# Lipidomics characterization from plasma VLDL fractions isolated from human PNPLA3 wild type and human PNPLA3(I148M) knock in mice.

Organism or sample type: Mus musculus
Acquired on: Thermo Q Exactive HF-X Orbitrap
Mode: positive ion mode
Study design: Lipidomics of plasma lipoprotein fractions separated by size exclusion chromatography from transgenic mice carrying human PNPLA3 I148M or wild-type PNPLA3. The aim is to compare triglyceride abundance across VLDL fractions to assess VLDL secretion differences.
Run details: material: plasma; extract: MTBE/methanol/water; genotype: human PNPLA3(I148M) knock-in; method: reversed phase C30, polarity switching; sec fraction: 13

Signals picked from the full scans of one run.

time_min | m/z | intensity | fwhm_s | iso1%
20.69 | 794.7229 | 5.0e5 | 7 | 51
20.76 | 846.7559 | 1.2e7 | 7 | 61
20.76 | 851.7113 | 2.3e6 | 6 | 60
20.76 | 917.7928 | 1.1e6 | 5 | 63
20.78 | 820.7401 | 1.9e6 | 7 | 61
20.78 | 825.6959 | 4.6e5 | 5 | -
20.79 | 589.6038 | 4.4e5 | 83 | -
20.80 | 903.7424 | 4.7e6 | 6 | 58
20.80 | 919.7164 | 4.4e5 | 6 | 50
20.80 | 224.9427 | 4.3e5 | 11 | -
20.82 | 898.7872 | 3.4e7 | 6 | 65
20.82 | 969.8244 | 2.6e6 | 7 | 67
20.83 | 872.7717 | 7.8e7 | 6 | 60
20.83 | 877.7266 | 8.4e6 | 7 | 61
20.83 | 943.8087 | 5.9e6 | 6 | 64
20.83 | 218.1878 | 7.2e5 | 6 | -
20.83 | 940.8127 | 5.7e5 | 6 | 52
20.83 | 939.8124 | 5.6e5 | 6 | -
20.83 | 218.1947 | 5.3e5 | 5 | -
20.83 | 218.4386 | 4.4e5 | 5 | -
20.85 | 893.7003 | 8.4e5 | 7 | 72
20.85 | 915.8151 | 5.5e5 | 5 | -
20.91 | 948.8030 | 4.3e6 | 6 | 63
20.91 | 700.6315 | 9.1e5 | 6 | -
20.91 | 972.8016 | 5.2e5 | 5 | 62
20.92 | 953.7584 | 5.2e5 | 5 | 69
20.92 | 705.5863 | 5.0e5 | 10 | 49
20.93 | 922.7874 | 1.6e7 | 5 | 64
20.93 | 927.7425 | 2.2e6 | 5 | 62
20.93 | 993.8256 | 1.1e6 | 6 | 69
20.93 | 815.7835 | 5.1e5 | 5 | 59
20.97 | 896.7717 | 3.6e6 | 5 | 65
20.98 | 974.8185 | 1.1e6 | 6 | 76
20.98 | 901.7269 | 6.4e5 | 5 | 58
21.00 | 886.7873 | 1.2e6 | 6 | 75
21.01 | 860.7715 | 2.4e6 | 6 | 56
21.01 | 851.6805 | 1.2e6 | 6 | 47
21.01 | 408.3087 | 1.2e6 | 296 | -
21.01 | 369.3518 | 9.1e5 | 6 | 29
21.01 | 691.6739 | 5.7e5 | 11 | 52
21.08 | 929.7579 | 7.0e5 | 7 | 65
21.10 | 924.8025 | 5.0e6 | 16 | 65
21.10 | 271.1516 | 2.3e6 | 571 | -
21.10 | 903.7423 | 1.4e6 | 5 | 60
21.10 | 969.8252 | 7.6e5 | 6 | 65
21.11 | 898.7873 | 1.0e7 | 6 | 60
21.14 | 872.7719 | 3.1e6 | 5 | 59
21.14 | 950.8162 | 2.0e6 | 13 | 63
21.14 | 229.1548 | 5.8e5 | 46 | -
21.16 | 829.7995 | 3.0e8 | 5 | 56
21.16 | 900.8376 | 2.2e7 | 3 | 55
21.16 | 828.7935 | 1.9e7 | 5 | -
21.16 | 834.7543 | 1.8e7 | 7 | 56
21.16 | 570.5473 | 4.7e6 | 5 | 38
21.16 | 207.4450 | 2.9e6 | 5 | 17
21.16 | 856.8098 | 2.1e6 | 6 | 62
21.16 | 523.4718 | 1.9e6 | 5 | -
21.16 | 872.8421 | 1.9e6 | 5 | 55
21.16 | 850.7280 | 1.7e6 | 7 | 55
21.16 | 207.6957 | 1.6e6 | 5 | -
21.16 | 833.7472 | 1.2e6 | 7 | -
21.16 | 871.8455 | 1.1e6 | 7 | -
21.16 | 986.9075 | 8.6e5 | 6 | 64
21.16 | 896.8414 | 8.1e5 | 7 | -
21.16 | 774.6920 | 6.0e5 | 25 | -
21.16 | 232.1123 | 5.1e5 | 127 | -
21.16 | 483.4090 | 5.1e5 | 352 | -
21.17 | 207.4512 | 2.3e6 | 5 | 15
21.17 | 899.8316 | 1.4e6 | 6 | -
21.17 | 882.8262 | 1.4e6 | 6 | 73
21.17 | 207.7020 | 1.3e6 | 5 | -
21.17 | 885.8240 | 1.3e6 | 6 | 70
21.17 | 897.8398 | 9.1e5 | 6 | 58
21.17 | 827.7862 | 6.8e5 | 5 | -
21.17 | 224.9456 | 5.5e5 | 7 | -
21.17 | 203.1391 | 4.3e5 | 19 | -
21.20 | 424.3635 | 8.2e5 | 725 | -
21.20 | 281.1357 | 6.5e5 | 128 | -
21.20 | 224.9415 | 4.9e5 | 11 | -
21.22 | 822.7558 | 2.7e6 | 7 | 60
21.22 | 250.9879 | 1.1e6 | 511 | -
21.22 | 225.1956 | 5.3e5 | 5 | -
21.22 | 257.1245 | 4.8e5 | 158 | -
21.23 | 900.8012 | 4.9e7 | 6 | 63
21.23 | 971.8398 | 3.5e6 | 5 | 68
21.23 | 905.7578 | 3.4e6 | 6 | 65
21.24 | 601.5192 | 1.0e6 | 6 | -
21.24 | 1031.8981 | 5.3e5 | 4 | 74
21.26 | 874.7873 | 1.8e8 | 5 | 60
21.26 | 945.8242 | 1.2e7 | 5 | 62
21.26 | 879.7421 | 1.1e7 | 6 | 66
21.26 | 245.1246 | 4.0e6 | 785 | -
21.26 | 218.6917 | 1.7e6 | 5 | 20
21.26 | 895.7165 | 1.3e6 | 6 | 50
21.26 | 218.6985 | 1.2e6 | 5 | 23
21.26 | 917.8303 | 1.1e6 | 5 | 45
21.26 | 218.9425 | 9.9e5 | 6 | -
21.26 | 941.8303 | 9.2e5 | 6 | 90
21.26 | 930.8136 | 9.1e5 | 4 | 49
21.26 | 218.9493 | 7.4e5 | 5 | -
21.26 | 875.6900 | 7.2e5 | 4 | -
21.26 | 796.7403 | 5.8e5 | 10 | -
21.26 | 577.5187 | 5.7e5 | 4 | 42
21.26 | 953.8281 | 4.7e5 | 5 | -
21.26 | 916.8291 | 4.5e5 | 4 | -
21.27 | 231.1089 | 3.6e6 | 580 | -
21.27 | 575.5038 | 7.7e5 | 7 | 44
21.27 | 439.3828 | 5.5e5 | 346 | -
21.27 | 995.7981 | 4.7e5 | 4 | -
21.29 | 848.7714 | 2.9e7 | 5 | 56
21.29 | 926.8179 | 7.2e6 | 6 | 77
21.29 | 919.8068 | 2.1e6 | 6 | 66
21.29 | 931.7726 | 6.8e5 | 5 | -
21.29 | 786.6824 | 5.6e5 | 24 | -
21.29 | 747.5240 | 5.1e5 | 50 | -
21.29 | 997.8553 | 4.4e5 | 6 | -
21.30 | 853.7268 | 2.7e6 | 5 | 56
21.30 | 785.6710 | 6.6e5 | 7 | -
21.30 | 498.4005 | 4.7e5 | 421 | -
21.36 | 369.3516 | 5.6e5 | 6 | -
21.38 | 723.6599 | 2.3e6 | 5 | 45
21.38 | 976.8335 | 5.3e5 | 6 | 74
21.38 | 413.2663 | 5.1e5 | 86 | -
21.41 | 862.7872 | 1.8e6 | 6 | 55
21.43 | 950.8185 | 1.5e6 | 8 | 75
21.45 | 343.1728 | 1.9e6 | 88 | -
21.45 | 836.7713 | 8.8e5 | 6 | 51
21.46 | 707.6070 | 3.5e6 | 86 | 49
21.46 | 914.8185 | 4.7e5 | 6 | 80
21.49 | 888.8031 | 2.2e6 | 6 | 59
21.49 | 924.8032 | 1.4e6 | 6 | 56
21.54 | 953.8368 | 4.3e5 | 16 | -
21.58 | 723.6602 | 2.0e6 | 6 | 49
21.58 | 369.3518 | 1.0e6 | 7 | 26
21.60 | 926.8186 | 4.2e6 | 6 | 66
21.61 | 902.8183 | 2.6e7 | 11 | 60
21.61 | 907.7735 | 2.1e6 | 12 | 69
21.61 | 973.8554 | 1.6e6 | 11 | 62
21.63 | 876.8029 | 9.3e7 | 6 | 63
21.63 | 881.7577 | 7.1e6 | 6 | 60
21.63 | 947.8400 | 5.6e6 | 6 | 64
21.63 | 900.8028 | 2.2e6 | 6 | 62
21.63 | 219.1956 | 8.5e5 | 6 | -
21.63 | 577.5186 | 8.2e5 | 7 | 48
21.63 | 897.7325 | 7.7e5 | 6 | 49
21.63 | 219.2025 | 6.3e5 | 6 | -
21.63 | 603.5353 | 6.1e5 | 6 | 47
21.63 | 219.4464 | 5.5e5 | 6 | -
21.63 | 997.8136 | 4.8e5 | 5 | 47
21.63 | 919.8455 | 4.5e5 | 4 | 56
21.63 | 944.8463 | 4.4e5 | 5 | -
21.66 | 933.7881 | 4.3e5 | 7 | 75
21.67 | 850.7871 | 2.0e7 | 6 | 55
21.67 | 928.8335 | 6.7e6 | 6 | 71
21.67 | 921.8239 | 1.2e6 | 6 | 75
21.67 | 999.8708 | 5.2e5 | 6 | 52
21.68 | 855.7432 | 1.8e6 | 6 | 53
21.68 | 311.0453 | 1.1e6 | 422 | -
21.68 | 246.1279 | 4.8e5 | 415 | -
21.73 | 824.7711 | 4.1e6 | 5 | 61
21.74 | 954.8489 | 6.2e5 | 6 | 66
21.76 | 688.6402 | 4.8e5 | 91 | -
21.84 | 890.8184 | 1.4e6 | 7 | 61
21.89 | 864.8023 | 8.5e5 | 6 | 61
21.90 | 944.8655 | 8.1e5 | 6 | 73
21.92 | 327.2506 | 2.3e6 | 89 | -
21.93 | 916.8340 | 5.6e5 | 13 | 52
21.99 | 408.3087 | 1.3e6 | 87 | -
21.99 | 834.7921 | 4.8e5 | 5 | 62
22.01 | 250.1778 | 9.2e5 | 88 | -
22.01 | 310.2353 | 6.3e5 | 86 | -
22.01 | 954.8489 | 6.0e5 | 6 | 62
22.02 | 932.8564 | 6.3e5 | 14 | -
22.06 | 904.8343 | 8.1e6 | 6 | 61
22.06 | 956.8654 | 1.9e6 | 6 | 74
22.06 | 909.7895 | 5.7e5 | 7 | 71
22.06 | 975.8708 | 4.8e5 | 7 | 79
22.08 | 928.8346 | 4.9e5 | 5 | 65
22.11 | 878.8186 | 6.6e6 | 6 | 59
22.11 | 883.7740 | 6.6e5 | 6 | 59
22.11 | 949.8555 | 4.6e5 | 6 | 64
22.14 | 930.8497 | 2.7e6 | 14 | 60
22.14 | 721.5862 | 9.7e5 | 89 | -
22.15 | 760.6670 | 6.2e5 | 64 | -
22.15 | 910.8274 | 4.3e5 | 5 | 69
22.17 | 852.8027 | 2.2e6 | 6 | 61
22.26 | 376.3188 | 5.8e5 | 68 | -
22.30 | 892.8339 | 4.4e5 | 8 | 67
22.31 | 369.3517 | 8.1e5 | 5 | 27
22.34 | 254.0942 | 5.9e5 | 247 | -
22.37 | 723.6021 | 9.7e6 | 92 | -
22.37 | 888.8387 | 5.5e5 | 6 | 74
22.37 | 406.3294 | 4.3e5 | 86 | 41
22.39 | 958.8811 | 5.7e5 | 16 | -
22.42 | 932.8652 | 1.8e6 | 8 | 66
22.42 | 862.8235 | 8.9e5 | 6 | 57
22.43 | 745.6564 | 6.4e5 | 208 | -
22.46 | 985.8849 | 8.2e5 | 242 | -
22.48 | 724.6055 | 5.2e6 | 89 | -
22.51 | 906.8496 | 1.7e6 | 7 | 65
22.54 | 705.6392 | 6.3e5 | 88 | -
22.56 | 374.3030 | 4.7e5 | 88 | -
22.59 | 880.8342 | 1.2e6 | 6 | 61
22.59 | 285.1309 | 8.2e5 | 93 | -
22.59 | 722.5896 | 5.1e5 | 87 | -
22.61 | 268.1099 | 6.4e5 | 245 | -
22.62 | 725.6088 | 1.3e6 | 88 | -
22.62 | 255.1063 | 8.8e5 | 91 | -
22.64 | 215.0792 | 4.7e5 | 87 | -
22.70 | 789.6837 | 1.1e6 | 320 | 55
22.70 | 773.6890 | 9.1e5 | 312 | -
22.72 | 278.2688 | 4.9e5 | 9 | -
22.74 | 701.6199 | 1.4e7 | 272 | 48
22.74 | 685.6250 | 7.6e6 | 223 | 49
22.74 | 681.6513 | 4.8e6 | 311 | 48
22.74 | 394.3502 | 2.0e6 | 407 | 34
22.74 | 984.8786 | 1.5e6 | 252 | -
22.74 | 657.5936 | 1.4e6 | 12 | 47
22.74 | 680.4810 | 1.3e6 | 8 | 45
22.74 | 350.3265 | 1.3e6 | 406 | -
22.74 | 436.3574 | 1.2e6 | 10 | 40
22.74 | 699.6046 | 1.0e6 | 222 | -
22.74 | 236.1870 | 8.2e5 | 10 | -
22.74 | 683.6092 | 8.0e5 | 12 | 60
22.74 | 718.6473 | 7.9e5 | 16 | 34
22.74 | 352.3207 | 7.2e5 | 9 | -
22.74 | 667.6134 | 6.9e5 | 11 | -
22.74 | 333.2998 | 6.6e5 | 17 | -
22.75 | 369.3516 | 1.8e8 | 6 | 30
22.75 | 675.6785 | 3.6e7 | 6 | 50
22.75 | 422.3417 | 4.3e6 | 8 | 34
22.75 | 338.3416 | 4.0e6 | 14 | 25
22.75 | 322.2952 | 3.9e6 | 79 | 20
22.75 | 1026.9965 | 3.7e6 | 5 | 70
22.75 | 228.1960 | 3.2e6 | 277 | -
22.75 | 305.2686 | 2.5e6 | 194 | 22
22.75 | 663.4544 | 2.4e6 | 7 | 40
22.75 | 674.6722 | 2.2e6 | 6 | -
22.75 | 410.3479 | 2.1e6 | 450 | -
22.75 | 349.2949 | 2.1e6 | 371 | 19
22.75 | 391.2841 | 2.0e6 | 8 | 23
22.75 | 243.2110 | 1.9e6 | 4 | 20
22.75 | 257.2264 | 1.6e6 | 4 | 17
22.75 | 454.3743 | 1.0e6 | 467 | -
22.75 | 287.2733 | 9.7e5 | 5 | -
22.75 | 259.2420 | 9.5e5 | 5 | -
22.75 | 666.6595 | 9.4e5 | 30 | 29
22.75 | 680.6345 | 8.7e5 | 6 | -
22.75 | 215.1798 | 8.6e5 | 6 | -
22.75 | 203.1796 | 8.4e5 | 6 | -
22.75 | 746.7154 | 8.3e5 | 6 | 52
22.75 | 219.2108 | 8.0e5 | 5 | -
22.75 | 380.3373 | 7.7e5 | 461 | -
22.75 | 864.8392 | 7.7e5 | 7 | 80
22.75 | 474.3907 | 7.1e5 | 228 | -
22.75 | 268.0144 | 7.0e5 | 337 | -
22.75 | 386.3779 | 6.9e5 | 7 | -
22.75 | 377.3262 | 6.9e5 | 322 | -
22.75 | 233.2264 | 6.6e5 | 5 | -
22.75 | 231.1592 | 6.5e5 | 11 | -
22.75 | 217.1952 | 6.3e5 | 4 | -
22.75 | 247.2419 | 6.3e5 | 6 | -
22.75 | 213.1598 | 6.3e5 | 227 | -
22.75 | 239.1272 | 5.8e5 | 10 | -
22.75 | 273.2577 | 5.4e5 | 5 | -
22.75 | 916.8700 | 5.2e5 | 9 | 84
22.75 | 229.1945 | 5.1e5 | 3 | -
22.75 | 201.1640 | 5.1e5 | 5 | -
22.75 | 493.4735 | 5.0e5 | 77 | 49
22.75 | 304.2494 | 4.7e5 | 219 | -
22.75 | 313.2882 | 4.3e5 | 4 | -
22.75 | 332.1492 | 4.3e5 | 8 | -
22.77 | 366.3216 | 2.9e6 | 534 | 25
22.77 | 702.6525 | 9.1e5 | 28 | -
22.77 | 282.2790 | 7.6e5 | 9 | -
22.77 | 336.3259 | 4.4e5 | 38 | -
22.77 | 271.2268 | 4.4e5 | 25 | -
22.78 | 244.1909 | 8.9e5 | 244 | -
22.78 | 226.1803 | 8.5e5 | 76 | -
22.78 | 369.3301 | 8.4e5 | 6 | -
22.78 | 700.6063 | 6.3e5 | 10 | -
22.78 | 336.3108 | 5.9e5 | 15 | -
22.78 | 408.3686 | 5.6e5 | 570 | -
22.78 | 270.2428 | 5.6e5 | 15 | -
22.78 | 354.3366 | 4.5e5 | 10 | -
22.80 | 438.3792 | 1.8e6 | 729 | -
22.80 | 303.1802 | 9.1e5 | 9 | -
22.81 | 277.1283 | 4.3e5 | 109 | -
22.86 | 890.8550 | 6.0e5 | 6 | 64
22.93 | 350.2665 | 5.0e5 | 148 | -
22.93 | 934.8802 | 4.9e5 | 9 | 57
22.94 | 406.3293 | 4.3e5 | 149 | -
23.04 | 908.8649 | 5.0e5 | 6 | 62
23.16 | 285.1309 | 1.0e6 | 155 | -
23.16 | 411.3514 | 4.8e5 | 395 | -
23.22 | 892.8702 | 6.9e5 | 9 | 59
23.26 | 724.6054 | 5.7e6 | 148 | -
23.28 | 721.5862 | 1.1e6 | 148 | -
23.32 | 413.2663 | 4.3e5 | 149 | -
23.38 | 408.3087 | 1.5e6 | 149 | -
23.42 | 267.1065 | 6.3e6 | 351 | -
23.44 | 253.0908 | 6.0e6 | 391 | -
23.44 | 234.0974 | 8.2e5 | 736 | -
23.44 | 215.0792 | 4.5e5 | 151 | -
23.45 | 443.1832 | 4.5e5 | 146 | -
23.57 | 310.2353 | 6.4e5 | 148 | -
23.57 | 374.3030 | 4.6e5 | 150 | -
23.57 | 276.1069 | 4.5e5 | 150 | -
23.67 | 392.3136 | 4.3e5 | 151 | -
24.04 | 760.6668 | 6.4e5 | 146 | -
24.08 | 517.2567 | 5.2e5 | 148 | -
24.08 | 1070.0579 | 4.7e5 | 191 | -
24.09 | 255.1063 | 1.0e6 | 151 | -
24.11 | 205.1297 | 1.4e6 | 244 | -
24.14 | 331.1126 | 5.1e5 | 215 | -
24.21 | 271.1516 | 2.5e6 | 155 | -
24.24 | 250.1778 | 1.1e6 | 149 | -
24.33 | 213.1963 | 5.3e5 | 430 | -
24.37 | 213.1097 | 4.6e5 | 157 | -
24.68 | 705.6391 | 6.7e5 | 148 | 22
24.71 | 299.1098 | 4.8e5 | 153 | -
24.72 | 723.6021 | 1.1e7 | 149 | -
24.72 | 703.6317 | 5.9e6 | 149 | -
24.72 | 707.6070 | 3.8e6 | 148 | 53
24.72 | 1005.8582 | 1.4e6 | 148 | 75
24.72 | 376.3187 | 5.5e5 | 150 | -
24.72 | 786.6851 | 5.3e5 | 148 | -
24.74 | 725.6087 | 1.5e6 | 147 | -
24.86 | 688.6401 | 5.5e5 | 147 | -
24.89 | 704.6359 | 2.6e6 | 148 | -
25.03 | 215.1255 | 8.0e5 | 160 | -
25.05 | 739.5741 | 4.8e5 | 128 | -
25.06 | 343.1728 | 2.1e6 | 151 | -
25.06 | 227.1140 | 7.3e5 | 551 | -
25.12 | 202.1439 | 5.0e5 | 244 | -
25.18 | 679.5758 | 7.6e5 | 147 | -
25.25 | 722.5897 | 5.6e5 | 148 | -
25.25 | 709.6139 | 5.1e5 | 146 | -
25.25 | 339.1391 | 4.8e5 | 223 | -
25.26 | 253.1408 | 4.8e5 | 274 | -
25.28 | 275.1234 | 6.8e5 | 150 | -
25.29 | 303.1176 | 1.7e6 | 155 | -
25.31 | 225.0959 | 5.5e6 | 153 | 9
25.31 | 327.2506 | 3.5e6 | 151 | 18
25.31 | 202.1300 | 1.4e6 | 412 | -
25.31 | 355.2818 | 1.0e6 | 151 | 25
25.31 | 253.1274 | 9.1e5 | 9 | -
25.31 | 231.1452 | 5.1e5 | 13 | -
25.31 | 341.2662 | 5.1e5 | 152 | -
25.31 | 214.1300 | 4.7e5 | 15 | -
25.31 | 229.1660 | 4.4e5 | 32 | -
25.32 | 239.1116 | 2.1e7 | 7 | 8
25.32 | 203.1140 | 6.2e6 | 10 | 8
25.32 | 209.1021 | 5.0e6 | 8 | 7
25.32 | 217.1048 | 2.7e6 | 154 | -
25.32 | 371.2770 | 1.6e6 | 8 | 20
25.32 | 206.1039 | 1.2e6 | 10 | -
25.32 | 215.1505 | 1.2e6 | 9 | -
25.32 | 281.1973 | 1.2e6 | 11 | -
25.32 | 213.0872 | 9.6e5 | 5 | -
25.32 | 399.3085 | 8.8e5 | 9 | -
25.32 | 226.1914 | 5.8e5 | 16 | -
25.32 | 415.3035 | 5.3e5 | 10 | -
25.32 | 443.3349 | 5.2e5 | 8 | -
25.32 | 277.1406 | 4.5e5 | 15 | -
25.32 | 297.1222 | 4.5e5 | 49 | -
25.34 | 201.1348 | 6.2e6 | 7 | 9
25.34 | 253.1660 | 4.1e6 | 7 | 11
25.34 | 213.1347 | 2.3e6 | 9 | 9
25.34 | 273.1670 | 1.9e6 | 10 | -
25.34 | 208.1195 | 1.3e6 | 15 | -
25.34 | 267.1816 | 1.1e6 | 11 | -
25.34 | 279.2544 | 9.3e5 | 260 | -
25.34 | 251.1116 | 7.6e5 | 156 | -
25.34 | 241.0959 | 6.2e5 | 17 | -
25.34 | 277.2387 | 6.1e5 | 32 | -
25.34 | 311.1441 | 5.9e5 | 9 | -
25.34 | 283.1763 | 5.4e5 | 19 | -
25.34 | 295.2494 | 5.2e5 | 8 | -
25.34 | 361.2333 | 4.3e5 | 10 | -
25.35 | 217.1297 | 1.5e7 | 8 | 9
25.35 | 239.1502 | 4.5e6 | 7 | 11
25.35 | 229.1297 | 1.4e6 | 158 | -
25.35 | 253.2023 | 1.3e6 | 14 | 17
25.35 | 255.0855 | 1.3e6 | 8 | -
25.35 | 241.1660 | 1.1e6 | 25 | -
25.35 | 301.1618 | 8.5e5 | 7 | -
25.35 | 237.0959 | 6.2e5 | 157 | -
25.35 | 261.1309 | 6.1e5 | 16 | -
25.35 | 269.1973 | 5.8e5 | 19 | -
25.35 | 293.2335 | 5.8e5 | 366 | -
25.35 | 243.1817 | 5.4e5 | 21 | -
25.35 | 279.1819 | 5.2e5 | 17 | -
25.35 | 221.1012 | 4.9e5 | 9 | -
25.35 | 317.1570 | 4.8e5 | 7 | -
25.35 | 260.1355 | 4.5e5 | 12 | -
25.35 | 244.1407 | 4.3e5 | 10 | -
25.37 | 225.1348 | 9.1e6 | 5 | 10
25.37 | 211.1193 | 7.7e6 | 6 | 9
25.37 | 341.1933 | 4.5e6 | 5 | 11
